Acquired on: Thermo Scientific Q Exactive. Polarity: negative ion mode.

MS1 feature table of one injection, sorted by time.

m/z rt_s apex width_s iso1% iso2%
240.059 154 2.0e5 7 - -
137.987 154 1.6e5 6 - -
241.217 154 1.4e5 5 - -
791.553 154 1.3e5 6 - -
100.869 154 8.6e4 9 - -
422.303 155 1.3e5 8 - -
181.992 155 6.0e4 10 - -
373.261 155 4.0e5 9 - -
283.418 155 3.2e5 10 - -
400.306 155 2.8e5 6 - -
412.219 155 2.1e5 6 - -
293.179 155 2.0e5 15 - -
119.947 155 1.8e5 5 - -
751.516 155 1.5e5 5 - -
117.929 155 6.9e4 6 - -
144.975 155 6.8e4 6 - -
94.083 155 6.1e4 8 - -
116.921 155 5.3e4 9 - -
77.934 155 3.6e4 7 - -
659.547 156 3.6e5 8 49 -
80.940 156 2.7e5 6 - -
271.228 156 2.0e5 5 - -
97.450 156 1.8e5 8 - -
747.600 156 1.7e5 5 - -
182.825 156 1.6e5 6 - -
99.926 156 1.4e5 3 - -
326.188 156 1.4e5 21 - -
224.032 156 7.5e4 5 - -
363.266 156 2.5e5 4 - -
407.257 156 1.5e5 6 - -
361.065 156 1.3e5 7 - -
269.249 157 2.4e5 4 - -
164.035 157 1.5e5 10 - -
397.280 157 1.1e5 4 - -
141.056 157 6.4e4 18 - -
421.334 157 5.9e4 4 - -
249.027 157 4.3e4 6 - -
298.943 158 3.0e5 3 - -
371.281 158 2.6e5 4 - -
487.400 158 1.6e5 7 - -
192.049 158 4.9e4 4 - -
255.104 158 3.7e5 8 - -
470.243 158 2.7e5 6 - -
461.348 158 2.1e5 5 - -
181.009 158 1.1e5 18 - -
224.057 158 9.6e4 5 - -
361.480 158 9.3e4 3 - -
361.041 158 7.1e4 3 - -
743.475 158 5.8e4 5 - -
333.229 159 2.0e5 6 - -
449.173 159 1.7e5 5 - -
279.124 159 1.6e5 3 - -
496.239 159 1.3e5 4 - -
443.223 159 1.1e5 5 - -
451.207 159 1.1e5 6 - -
613.542 159 9.7e4 3 - -
299.026 159 9.1e4 2 - -
415.306 159 9.0e4 2 - -
457.187 159 7.0e4 7 - -
221.118 159 3.9e4 3 - -
413.197 159 2.7e5 6 39 -
511.220 159 2.5e5 10 - -
312.172 159 1.9e5 16 - -
347.244 159 1.6e5 8 - -
227.104 159 1.2e5 3 - -
110.958 159 1.1e5 6 - -
333.092 159 9.5e4 5 - -
459.202 159 5.2e4 5 - -
214.109 160 1.7e5 7 - -
267.091 160 1.5e5 6 - -
132.045 160 1.3e5 3 - -
436.291 160 1.2e5 6 - -
539.252 160 9.5e4 7 - -
487.174 160 9.5e4 5 - -
127.077 160 8.5e4 59 - -
169.850 160 8.0e4 3 - -
403.270 160 1.8e5 6 - -
373.046 160 1.6e5 4 - -
100.986 160 9.5e4 8 - -
451.306 160 9.3e4 3 - -
149.061 160 9.2e4 7 - -
179.035 160 7.9e4 4 - -
203.083 160 7.7e4 2 - -
266.078 160 7.6e4 10 - -
223.134 160 7.2e4 10 - -
213.077 160 6.7e4 3 - -
192.030 160 6.5e4 5 - -
353.201 160 6.5e4 5 - -
167.852 160 3.8e4 4 - -
87.009 161 1.9e5 37 - -
498.274 161 1.1e5 5 - -
373.296 161 1.1e5 5 - -
228.205 161 8.8e4 5 - -
212.129 161 8.2e4 8 - -
145.087 161 7.8e4 7 - -
448.174 161 7.0e4 5 - -
266.151 161 6.0e4 13 - -
157.051 161 5.8e4 15 - -
215.093 161 5.2e4 6 - -
202.051 161 2.7e5 6 - -
163.076 161 2.6e5 7 - -
445.199 161 2.6e5 5 37 -
114.936 161 2.5e5 3 - -
159.064 161 1.9e5 7 - -
116.934 161 1.4e5 5 - -
250.145 161 1.2e5 18 - -
127.040 161 1.1e5 66 - -
158.127 161 9.4e4 17 - -
122.025 161 7.4e4 20 - -
130.060 161 6.6e4 5 - -
82.954 161 5.4e4 10 - -
179.038 162 3.8e5 31 - -
140.919 162 2.7e5 5 - -
130.944 162 2.1e5 9 - -
208.935 162 1.8e5 11 - -
118.041 162 1.7e5 79 - -
151.040 162 1.6e5 28 - -
309.102 162 1.3e5 4 - -
213.015 162 1.2e5 7 - -
213.150 162 1.2e5 4 - -
100.934 162 1.1e5 6 - -
164.072 162 9.7e4 46 - -
340.203 162 8.7e4 5 - -
171.066 162 8.3e4 9 - -
113.061 162 8.2e4 34 - -
116.921 162 8.1e4 6 - -
215.015 162 7.8e4 16 - -
309.175 162 7.8e4 24 - -
133.992 162 7.1e4 5 - -
159.066 162 6.8e4 13 - -
315.254 162 6.5e4 11 - -
239.129 162 6.5e4 6 - -
180.030 162 6.2e4 9 - -
427.287 162 6.1e4 3 - -
95.976 162 5.5e4 15 - -
125.097 162 5.3e4 38 - -
97.029 162 5.3e4 5 - -
111.045 162 5.0e4 7 - -
251.013 162 4.8e4 4 - -
313.238 162 4.6e4 4 - -
246.982 162 4.5e4 10 - -
158.956 162 4.4e4 3 - -
246.008 162 4.4e4 6 - -
199.061 162 4.3e4 9 - -
101.024 163 2.7e5 34 - -
225.062 163 1.8e5 6 - -
74.024 163 9.7e4 6 - -
155.108 163 9.4e4 15 - -
149.009 163 9.2e4 6 - -
117.929 163 7.4e4 15 - -
436.245 163 7.2e4 5 - -
196.025 163 6.8e4 9 - -
180.067 163 6.7e4 5 - -
199.134 163 6.6e4 11 - -
136.991 163 6.5e4 10 - -
165.056 163 6.2e4 5 - -
114.056 163 5.6e4 7 - -
181.992 163 5.4e4 7 - -
87.003 163 5.2e4 23 - -
177.997 163 4.5e4 10 - -
171.020 163 3.9e4 11 - -
177.092 163 3.8e4 49 - -
167.071 163 3.7e4 24 - -
142.917 163 3.5e5 3 - -
131.071 163 1.9e5 3 - -
200.093 163 1.2e5 5 - -
137.024 163 9.0e4 12 - -
138.056 163 7.3e4 17 - -
118.918 163 6.4e4 6 - -
125.036 163 5.2e4 52 - -
94.951 163 4.8e4 6 - -
467.315 163 4.6e4 3 - -
199.098 163 4.5e4 24 - -
166.040 163 4.3e4 5 - -
199.007 163 4.1e4 14 - -
279.164 163 4.1e4 12 - -
160.954 163 3.8e4 20 - -
110.036 163 3.7e4 46 - -
167.036 163 3.6e4 13 - -
432.341 163 3.5e4 5 - -
139.040 163 3.3e4 18 - -
182.046 164 2.4e5 13 - -
169.098 164 2.4e5 5 - -
142.087 164 2.1e5 5 - -
166.015 164 1.0e5 6 - -
146.061 164 9.5e4 5 - -
405.286 164 7.9e4 6 - -
90.028 164 7.2e4 42 - -
685.544 164 5.8e4 5 - -
92.051 164 5.6e4 13 - -
143.991 164 5.5e4 6 - -
217.042 164 5.3e4 5 - -
91.030 164 4.3e4 15 - -
136.016 164 4.1e4 8 - -
176.986 164 3.7e4 11 - -
162.960 164 3.7e4 11 - -
113.036 164 3.3e4 113 - -
190.051 164 3.8e5 6 12 -
140.919 164 3.6e5 28 - -
218.046 164 2.2e5 6 - -
